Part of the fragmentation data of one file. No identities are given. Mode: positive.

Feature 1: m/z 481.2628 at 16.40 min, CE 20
peak_list <- data.frame(mz = c(75.927, 135.012, 216.869, 228.200, 302.288, 305.101, 305.137, 305.186, 309.745, 404.318, 458.333, 481.263),
  intensity = c(17, 9, 17, 16, 17, 21, 19, 19, 16, 17, 17, 999))

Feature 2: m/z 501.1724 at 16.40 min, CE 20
peak_list <- data.frame(mz = c(61.910, 63.988, 103.127, 132.960, 271.278, 282.065, 311.044, 325.141, 332.679, 418.078, 468.824, 501.174),
  intensity = c(49, 28, 56, 48, 31, 51, 48, 999, 32, 55, 46, 141))

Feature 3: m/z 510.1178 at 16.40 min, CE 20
peak_list <- data.frame(mz = c(178.227, 194.096, 284.094, 302.104, 311.070, 329.081, 339.065, 353.081, 365.082, 367.060, 371.092, 381.076, 393.076, 409.071, 427.082, 443.112, 469.092, 487.103),
  intensity = c(60, 62, 139, 78, 279, 265, 160, 526, 264, 62, 80, 430, 88, 646, 222, 226, 465, 999))

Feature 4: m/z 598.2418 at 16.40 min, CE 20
peak_list <- data.frame(mz = c(283.095, 284.093, 301.106, 302.104, 510.262, 554.251, 598.241),
  intensity = c(185, 999, 29, 250, 103, 34, 25))

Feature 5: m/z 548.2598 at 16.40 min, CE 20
peak_list <- data.frame(mz = c(66.990, 89.060, 112.996, 127.084, 133.086, 149.873, 156.077, 178.229, 311.011, 358.933, 462.908, 548.260),
  intensity = c(20, 32, 19, 16, 40, 22, 39, 35, 17, 19, 18, 999))

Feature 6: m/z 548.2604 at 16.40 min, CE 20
peak_list <- data.frame(mz = c(81.899, 89.060, 101.105, 121.128, 122.092, 156.077, 196.195, 216.220, 221.754, 227.810, 253.236, 347.778, 359.339, 384.695, 471.771, 502.253, 548.260),
  intensity = c(13, 24, 18, 21, 20, 34, 22, 12, 21, 21, 15, 12, 13, 22, 22, 28, 999))

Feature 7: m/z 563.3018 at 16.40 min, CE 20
peak_list <- data.frame(mz = c(293.147),
  intensity = c(999))

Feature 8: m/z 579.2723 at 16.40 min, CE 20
peak_list <- data.frame(mz = c(139.157, 261.292, 265.122, 283.133, 333.149, 350.176, 378.780, 381.096, 389.212, 407.222, 444.192, 473.281, 474.265, 491.292, 533.531, 535.280, 558.209, 579.271),
  intensity = c(30, 29, 34, 58, 37, 293, 30, 28, 68, 41, 89, 47, 86, 237, 30, 225, 31, 999))

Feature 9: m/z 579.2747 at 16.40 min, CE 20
peak_list <- data.frame(mz = c(168.950, 175.000, 178.225, 265.123, 283.133, 333.149, 350.175, 359.755, 368.186, 369.985, 389.211, 407.222, 474.264, 491.290, 516.251, 535.282, 563.342, 579.271),
  intensity = c(41, 41, 83, 46, 86, 48, 309, 40, 67, 41, 50, 69, 172, 275, 41, 300, 41, 999))

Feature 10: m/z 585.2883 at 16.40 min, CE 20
peak_list <- data.frame(mz = c(61.893, 81.902, 119.086, 178.228, 192.952, 315.108, 315.130, 326.162, 346.018, 565.284, 585.288),
  intensity = c(29, 34, 32, 33, 33, 37, 999, 30, 32, 43, 153))

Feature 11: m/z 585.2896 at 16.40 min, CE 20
peak_list <- data.frame(mz = c(178.226, 261.205, 280.087, 301.886, 315.130, 347.887, 351.104, 381.726, 513.763, 538.217, 565.279, 585.288),
  intensity = c(83, 36, 29, 33, 999, 32, 33, 21, 31, 36, 36, 136))

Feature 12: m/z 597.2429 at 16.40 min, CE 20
peak_list <- data.frame(mz = c(283.095, 284.094, 301.106),
  intensity = c(999, 31, 174))

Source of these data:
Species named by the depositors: Homo sapiens
Dataset: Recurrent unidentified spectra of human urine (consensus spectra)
